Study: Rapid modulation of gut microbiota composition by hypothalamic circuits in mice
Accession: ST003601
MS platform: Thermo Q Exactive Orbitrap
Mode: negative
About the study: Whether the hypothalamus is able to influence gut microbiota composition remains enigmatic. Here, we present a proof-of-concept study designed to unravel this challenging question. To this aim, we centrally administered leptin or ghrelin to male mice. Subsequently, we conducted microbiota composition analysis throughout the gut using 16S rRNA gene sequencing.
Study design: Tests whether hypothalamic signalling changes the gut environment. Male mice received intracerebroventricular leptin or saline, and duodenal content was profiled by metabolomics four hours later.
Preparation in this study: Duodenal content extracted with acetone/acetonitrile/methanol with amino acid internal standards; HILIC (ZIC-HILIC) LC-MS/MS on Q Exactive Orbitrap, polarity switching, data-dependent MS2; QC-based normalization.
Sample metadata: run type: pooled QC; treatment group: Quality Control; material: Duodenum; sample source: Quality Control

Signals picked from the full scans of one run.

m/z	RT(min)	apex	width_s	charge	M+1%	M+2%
183.849	27.40	3.3e4	67	-	-	-
172.028	27.40	3.0e4	38	-	-	-
158.848	27.46	3.9e5	600	-	-	-
218.877	27.46	1.8e5	173	-	-	-
161.844	27.46	1.7e5	295	-	-	-
183.005	27.46	7.9e4	42	-	-	-
125.874	27.46	6.0e4	135	-	-	-
156.068	27.46	5.5e4	42	-	-	-
278.857	27.46	5.0e4	199	-	-	-
160.063	27.46	4.0e4	22	-	-	-
282.841	27.46	3.5e4	35	-	-	-
138.861	27.46	3.3e4	32	-	-	-
185.094	27.46	3.2e4	35	-	-	-
209.920	27.46	3.2e4	32	-	-	-
90.981	27.51	3.1e5	48	-	-	-
289.902	27.51	2.1e5	208	-	-	-
180.901	27.51	1.6e5	244	-	-	-
365.832	27.51	3.6e4	84	-	-	-
117.057	27.51	3.4e4	42	-	-	-
136.896	27.51	2.8e4	22	-	-	-
227.141	27.56	2.4e4	42	-	-	-
90.982	27.62	2.0e5	22	-	-	-
228.903	27.62	3.8e4	71	-	-	-
280.854	27.62	3.2e4	22	-	-	-
210.932	27.67	9.3e4	138	-	-	-
291.899	27.67	7.3e4	167	-	-	-
90.986	27.67	5.8e4	64	-	-	-
91.020	27.67	5.5e4	87	-	-	-
124.009	27.67	5.3e4	13	-	-	-
143.036	27.67	3.6e4	29	-	-	-
451.270	27.67	2.4e4	38	-	-	-
182.983	27.72	2.4e5	26	-	-	-
332.895	27.72	1.3e5	180	-	-	-
232.932	27.72	9.2e4	135	-	-	-
91.022	27.72	7.6e4	54	-	-	-
61.986	27.72	7.3e4	106	-	-	-
128.879	27.72	5.7e4	96	-	-	-
213.911	27.72	4.7e4	71	-	-	-
450.286	27.72	4.1e4	29	-	-	-
339.200	27.72	3.9e4	29	-	-	-
162.057	27.72	3.8e4	29	-	-	-
117.930	27.72	3.3e4	22	-	-	-
229.088	27.72	2.5e4	45	-	-	-
68.996	27.78	7.3e5	35	-	-	-
316.921	27.78	3.1e5	154	-	-	-
182.998	27.78	2.1e5	122	-	-	-
66.010	27.78	2.0e5	99	-	-	-
401.899	27.78	1.1e5	170	-	-	-
187.873	27.78	8.1e4	48	-	-	-
181.948	27.78	7.7e4	170	-	-	-
349.858	27.78	7.5e4	74	-	-	-
417.873	27.78	6.6e4	96	-	-	-
390.854	27.78	5.2e4	183	-	-	-
316.911	27.78	5.2e4	209	-	-	-
172.942	27.78	5.1e4	67	-	-	-
187.872	27.78	4.9e4	45	-	-	-
181.901	27.78	4.5e4	22	-	-	-
236.954	27.78	3.9e4	215	-	-	-
122.001	27.78	3.4e4	13	-	-	-
91.028	27.83	3.0e5	67	-	-	-
264.880	27.88	9.1e4	160	-	-	-
305.876	27.88	8.9e4	160	-	-	-
92.011	27.88	6.7e4	26	-	-	-
322.839	27.88	6.2e4	61	-	-	-
467.301	27.88	5.1e4	151	-	-	-
363.835	27.94	5.3e4	103	-	-	-
262.937	27.94	4.5e4	90	-	-	-
307.873	27.94	4.4e4	128	-	-	-
189.871	27.94	3.0e4	32	-	-	-
295.228	27.94	2.8e4	26	-	-	-
231.944	27.99	7.7e5	196	-	-	-
228.985	27.99	1.2e5	23	-	-	-
147.964	27.99	1.1e5	225	-	-	-
146.961	27.99	8.8e4	42	-	-	-
82.947	27.99	4.6e4	16	-	-	-
160.917	27.99	3.4e4	45	-	-	-
136.053	27.99	3.2e4	77	-	-	-
266.932	27.99	2.5e4	32	-	-	-
182.998	28.04	2.2e5	35	-	-	-
182.981	28.04	2.1e5	141	-	-	-
157.977	28.04	1.8e5	212	-	-	-
183.005	28.04	1.1e5	13	-	-	-
237.861	28.04	7.2e4	151	-	-	-
247.989	28.04	3.8e4	29	-	-	-
124.042	28.04	3.5e4	35	-	-	-
182.982	28.15	2.9e5	77	-	-	-
84.010	28.15	5.5e4	67	-	-	-
91.028	28.26	2.6e5	61	-	-	-
216.881	28.26	1.1e5	83	-	-	-
159.846	28.26	8.2e4	119	-	-	-
174.042	28.26	3.0e4	55	-	-	-
162.833	28.26	2.7e4	29	-	-	-
199.806	28.31	1.7e5	131	-	-	-
173.966	28.31	1.0e5	193	-	-	-
187.943	28.31	8.3e4	147	-	-	-
142.983	28.31	8.2e4	19	-	-	-
220.927	28.31	5.9e4	58	-	-	-
132.068	28.31	4.6e4	125	-	-	-
177.042	28.31	3.7e4	48	-	-	-
144.979	28.31	3.1e4	36	-	-	-
